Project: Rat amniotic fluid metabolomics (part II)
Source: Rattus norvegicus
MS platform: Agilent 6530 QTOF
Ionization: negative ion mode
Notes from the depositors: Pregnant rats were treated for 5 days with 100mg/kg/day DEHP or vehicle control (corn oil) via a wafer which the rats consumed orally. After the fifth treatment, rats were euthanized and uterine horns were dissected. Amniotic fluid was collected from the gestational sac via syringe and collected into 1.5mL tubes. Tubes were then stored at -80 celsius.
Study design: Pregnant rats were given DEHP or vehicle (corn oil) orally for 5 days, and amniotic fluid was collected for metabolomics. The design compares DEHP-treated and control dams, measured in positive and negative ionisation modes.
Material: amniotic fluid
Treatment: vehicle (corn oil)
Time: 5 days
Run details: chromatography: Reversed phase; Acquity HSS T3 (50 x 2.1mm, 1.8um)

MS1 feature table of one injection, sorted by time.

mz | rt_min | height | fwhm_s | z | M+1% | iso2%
219.836 | 26.10 | 1.0e3 | 20 | - | - | -
291.783 | 26.10 | 9.7e2 | 6 | - | - | -
195.850 | 26.11 | 9.3e2 | 8 | - | - | -
246.888 | 26.12 | 1.0e3 | 10 | - | - | -
174.874 | 26.12 | 9.7e2 | 9 | - | - | -
269.840 | 26.13 | 1.1e3 | 24 | - | - | -
858.681 | 26.13 | 9.0e2 | 8 | 1 | 49 | -
232.914 | 26.15 | 1.5e3 | 50 | - | - | -
300.899 | 26.15 | 9.0e2 | 6 | - | - | -
260.901 | 26.16 | 1.6e3 | 43 | - | - | -
465.305 | 26.16 | 1.3e3 | 37 | - | - | -
857.677 | 26.16 | 1.3e3 | 10 | - | - | -
184.909 | 26.18 | 1.0e3 | 11 | - | - | -
201.882 | 26.19 | 2.5e3 | 18 | - | - | -
231.870 | 26.19 | 1.5e3 | 24 | - | - | -
508.878 | 26.19 | 9.6e2 | 8 | - | - | -
249.844 | 26.20 | 1.9e3 | 41 | - | - | -
225.798 | 26.20 | 9.1e2 | 19 | - | - | -
135.896 | 26.20 | 2.3e3 | 46 | - | - | -
92.928 | 26.20 | 9.5e2 | 13 | - | - | -
219.836 | 26.21 | 1.0e3 | 6 | - | - | -
222.842 | 26.22 | 9.2e2 | 9 | - | - | -
246.886 | 26.23 | 1.0e3 | 3 | - | - | -
158.892 | 26.25 | 1.2e3 | 32 | - | - | -
130.880 | 26.27 | 9.9e2 | 6 | - | - | -
284.878 | 26.28 | 4.6e3 | 38 | 1 | 30 | -
508.874 | 26.28 | 1.1e3 | 43 | - | - | -
251.842 | 26.28 | 9.7e2 | 11 | - | - | -
219.837 | 26.29 | 1.2e3 | 13 | - | - | -
189.916 | 26.29 | 1.0e3 | 12 | - | - | -
174.874 | 26.30 | 1.1e3 | 6 | - | - | -
287.837 | 26.30 | 1.3e3 | 8 | - | - | -
340.203 | 26.32 | 1.3e3 | 51 | - | - | -
271.835 | 26.32 | 9.5e2 | 5 | - | - | -
193.857 | 26.34 | 2.5e3 | 229 | - | - | -
821.631 | 26.34 | 2.5e3 | 6 | 1 | 58 | 53
961.618 | 26.34 | 1.2e3 | 7 | 1 | 65 | -
967.634 | 26.34 | 1.1e3 | 7 | - | - | -
899.648 | 26.35 | 2.7e3 | 6 | 1 | 49 | 17
917.608 | 26.35 | 1.4e3 | 6 | 1 | 58 | 27
